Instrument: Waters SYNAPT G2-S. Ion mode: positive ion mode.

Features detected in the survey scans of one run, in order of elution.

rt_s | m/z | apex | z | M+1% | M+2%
286 | 496.256 | 1.5e3 | - | - | -
286 | 147.077 | 1.4e3 | - | - | -
286 | 352.183 | 1.2e3 | - | - | -
286 | 572.305 | 9.1e2 | - | - | -
290 | 428.036 | 4.1e3 | - | - | -
290 | 647.323 | 3.9e3 | - | - | -
290 | 490.227 | 2.9e3 | - | - | -
290 | 382.211 | 2.0e3 | - | - | -
290 | 632.813 | 1.9e3 | - | - | -
295 | 510.942 | 4.2e3 | - | - | -
295 | 567.308 | 3.6e3 | - | - | -
295 | 610.817 | 3.3e3 | - | - | -
295 | 537.272 | 3.1e3 | - | - | -
295 | 500.251 | 1.5e3 | - | - | -
295 | 544.272 | 1.0e3 | - | - | -
298 | 116.071 | 9.5e3 | - | - | -
298 | 251.136 | 4.4e3 | - | - | -
298 | 514.287 | 3.2e3 | - | - | -
298 | 273.118 | 2.9e3 | - | - | -
298 | 644.302 | 2.4e3 | - | - | -
298 | 525.279 | 1.9e3 | - | - | -
298 | 646.315 | 1.9e3 | - | - | -
298 | 519.251 | 1.5e3 | - | - | -
298 | 575.285 | 1.1e3 | - | - | -
298 | 602.271 | 1.1e3 | - | - | -
302 | 698.762 | 9.1e3 | - | - | -
302 | 551.299 | 6.7e3 | - | - | -
302 | 519.113 | 5.5e3 | - | - | -
302 | 636.267 | 5.3e3 | - | - | -
302 | 475.124 | 4.3e3 | - | - | -
302 | 668.297 | 2.5e3 | - | - | -
302 | 677.294 | 1.8e3 | - | - | -
302 | 574.288 | 1.2e3 | - | - | -
307 | 646.328 | 3.5e3 | - | - | -
307 | 668.323 | 2.8e3 | - | - | -
307 | 507.264 | 2.5e3 | - | - | -
307 | 608.294 | 2.1e3 | - | - | -
307 | 573.276 | 1.9e3 | - | - | -
307 | 436.742 | 1.7e3 | - | - | -
307 | 505.240 | 1.4e3 | - | - | -
307 | 326.206 | 1.2e3 | - | - | -
307 | 548.267 | 1.2e3 | - | - | -
311 | 350.100 | 1.5e3 | - | - | -
311 | 571.303 | 1.4e3 | - | - | -
311 | 275.069 | 1.3e3 | - | - | -
316 | 462.739 | 3.4e3 | - | - | -
316 | 462.988 | 2.7e3 | - | - | -
316 | 616.314 | 2.6e3 | 1 | 50 | -
316 | 554.293 | 2.5e3 | - | - | -
316 | 565.286 | 2.0e3 | - | - | -
316 | 361.139 | 1.6e3 | - | - | -
316 | 453.142 | 1.3e3 | - | - | -
316 | 488.261 | 1.2e3 | - | - | -
316 | 427.195 | 1.1e3 | - | - | -
319 | 593.292 | 2.9e3 | - | - | -
319 | 474.751 | 2.5e3 | - | - | -
319 | 589.287 | 1.9e3 | - | - | -
319 | 547.259 | 1.5e3 | - | - | -
319 | 602.294 | 1.3e3 | - | - | -
319 | 492.242 | 1.1e3 | - | - | -
324 | 498.257 | 4.0e3 | - | - | -
324 | 490.263 | 3.8e3 | - | - | -
324 | 480.239 | 3.6e3 | - | - | -
324 | 381.210 | 3.5e3 | - | - | -
324 | 526.268 | 2.7e3 | - | - | -
324 | 383.226 | 2.3e3 | - | - | -
324 | 624.304 | 1.9e3 | - | - | -
324 | 536.263 | 1.8e3 | - | - | -
324 | 213.123 | 1.7e3 | - | - | -
324 | 559.277 | 1.5e3 | - | - | -
324 | 661.300 | 1.5e3 | - | - | -
324 | 483.255 | 1.3e3 | - | - | -
324 | 437.233 | 1.2e3 | - | - | -
328 | 465.250 | 5.9e3 | - | - | -
328 | 343.135 | 4.3e3 | - | - | -
328 | 524.764 | 3.7e3 | - | - | -
328 | 601.329 | 3.7e3 | - | - | -
328 | 645.294 | 3.2e3 | - | - | -
328 | 365.117 | 3.0e3 | - | - | -
328 | 590.051 | 2.8e3 | - | - | -
328 | 480.265 | 2.5e3 | - | - | -
328 | 475.247 | 2.4e3 | - | - | -
328 | 136.076 | 2.0e3 | - | - | -
328 | 508.257 | 1.8e3 | - | - | -
328 | 680.338 | 1.7e3 | - | - | -
328 | 604.290 | 1.6e3 | - | - | -
328 | 626.329 | 1.2e3 | - | - | -
332 | 590.305 | 6.1e3 | - | - | -
332 | 246.123 | 4.5e3 | - | - | -
332 | 502.756 | 4.0e3 | - | - | -
332 | 520.269 | 3.7e3 | - | - | -
332 | 492.267 | 3.2e3 | - | - | -
332 | 531.265 | 3.0e3 | - | - | -
332 | 502.249 | 2.6e3 | - | - | -
332 | 790.365 | 2.4e3 | - | - | -
332 | 786.725 | 2.2e3 | - | - | -
332 | 694.350 | 1.9e3 | - | - | -
332 | 706.324 | 1.9e3 | - | - | -
332 | 532.272 | 1.7e3 | - | - | -
332 | 546.269 | 1.5e3 | - | - | -
332 | 625.303 | 1.3e3 | - | - | -
332 | 425.220 | 1.2e3 | - | - | -
332 | 634.302 | 1.1e3 | - | - | -
332 | 691.332 | 1.0e3 | - | - | -
337 | 497.113 | 8.2e3 | 2 | 44 | -
337 | 582.297 | 7.8e3 | - | - | -
337 | 465.277 | 7.3e3 | - | - | -
337 | 511.265 | 6.5e3 | - | - | -
337 | 508.104 | 5.8e3 | 2 | 48 | -
337 | 609.286 | 2.7e3 | - | - | -
337 | 523.568 | 1.8e3 | - | - | -
337 | 629.327 | 1.3e3 | - | - | -
337 | 548.276 | 1.3e3 | - | - | -
337 | 607.305 | 1.3e3 | - | - | -
341 | 553.255 | 5.7e3 | - | - | -
341 | 428.035 | 5.5e3 | - | - | -
341 | 468.278 | 3.2e3 | - | - | -
341 | 603.448 | 3.2e3 | - | - | -
341 | 658.335 | 3.1e3 | - | - | -
341 | 590.290 | 2.7e3 | - | - | -
341 | 516.087 | 2.6e3 | - | - | -
341 | 737.335 | 2.5e3 | - | - | -
341 | 632.285 | 2.3e3 | - | - | -
341 | 519.094 | 1.8e3 | - | - | -
341 | 544.277 | 1.7e3 | - | - | -
341 | 619.103 | 1.7e3 | - | - | -
341 | 672.337 | 1.6e3 | - | - | -
341 | 605.300 | 1.3e3 | - | - | -
341 | 484.248 | 1.1e3 | - | - | -
346 | 541.283 | 3.7e3 | - | - | -
346 | 586.291 | 3.3e3 | - | - | -
346 | 469.250 | 1.8e3 | - | - | -
346 | 524.276 | 1.5e3 | - | - | -
346 | 642.307 | 1.2e3 | - | - | -
349 | 493.764 | 9.3e3 | 2 | 65 | -
349 | 520.282 | 6.3e3 | - | - | -
349 | 584.291 | 6.2e3 | - | - | -
349 | 658.347 | 6.0e3 | - | - | -
349 | 555.282 | 3.2e3 | - | - | -
349 | 622.304 | 2.4e3 | - | - | -
349 | 550.270 | 2.4e3 | - | - | -
349 | 603.849 | 1.8e3 | - | - | -
349 | 588.281 | 1.7e3 | - | - | -
349 | 617.303 | 1.6e3 | - | - | -
349 | 608.302 | 1.4e3 | - | - | -
349 | 513.249 | 1.3e3 | - | - | -
349 | 580.255 | 1.3e3 | - | - | -
354 | 602.328 | 6.4e3 | - | - | -
354 | 561.282 | 5.1e3 | 2 | 68 | -
354 | 572.273 | 4.2e3 | - | - | -
354 | 529.272 | 2.5e3 | - | - | -
354 | 550.284 | 2.3e3 | - | - | -
354 | 660.328 | 2.2e3 | - | - | -
354 | 301.074 | 2.2e3 | - | - | -
354 | 627.308 | 1.7e3 | - | - | -
354 | 540.268 | 1.5e3 | - | - | -
354 | 663.334 | 1.5e3 | - | - | -
354 | 623.273 | 1.4e3 | - | - | -
354 | 523.266 | 1.3e3 | - | - | -
354 | 643.304 | 1.2e3 | - | - | -
358 | 839.070 | 5.5e3 | 1 | 63 | -
358 | 571.275 | 5.2e3 | - | - | -
358 | 830.124 | 4.8e3 | 1 | 38 | -
358 | 594.250 | 3.8e3 | - | - | -
358 | 824.106 | 3.7e3 | - | - | -
358 | 603.249 | 2.9e3 | - | - | -
358 | 420.039 | 2.8e3 | - | - | -
358 | 477.047 | 2.7e3 | - | - | -
358 | 604.049 | 1.8e3 | - | - | -
358 | 524.259 | 1.7e3 | - | - | -
358 | 568.289 | 1.4e3 | - | - | -
358 | 631.319 | 1.4e3 | - | - | -
358 | 747.361 | 1.3e3 | - | - | -
358 | 637.309 | 1.2e3 | - | - | -
358 | 636.329 | 1.2e3 | - | - | -
362 | 654.335 | 9.3e3 | - | - | -
362 | 471.220 | 5.4e3 | - | - | -
362 | 678.289 | 3.1e3 | - | - | -
362 | 640.326 | 2.3e3 | - | - | -
362 | 589.788 | 2.1e3 | - | - | -
362 | 692.334 | 2.0e3 | - | - | -
362 | 609.296 | 1.6e3 | - | - | -
362 | 721.354 | 1.2e3 | - | - | -
367 | 685.340 | 8.8e3 | - | - | -
367 | 584.284 | 3.3e3 | - | - | -
367 | 512.768 | 2.8e3 | 2 | 72 | -
367 | 510.277 | 2.1e3 | - | - | -
367 | 308.087 | 1.9e3 | - | - | -
367 | 546.280 | 1.6e3 | - | - | -
367 | 285.121 | 1.3e3 | - | - | -
370 | 494.015 | 9.6e3 | - | - | -
370 | 433.246 | 6.5e3 | - | - | -
370 | 494.267 | 6.5e3 | - | - | -
370 | 191.940 | 2.3e3 | - | - | -
370 | 601.318 | 2.2e3 | - | - | -
370 | 537.264 | 1.7e3 | - | - | -
370 | 555.268 | 1.6e3 | - | - | -
370 | 423.217 | 1.6e3 | - | - | -
370 | 717.354 | 1.4e3 | - | - | -
375 | 263.138 | 4.3e3 | - | - | -
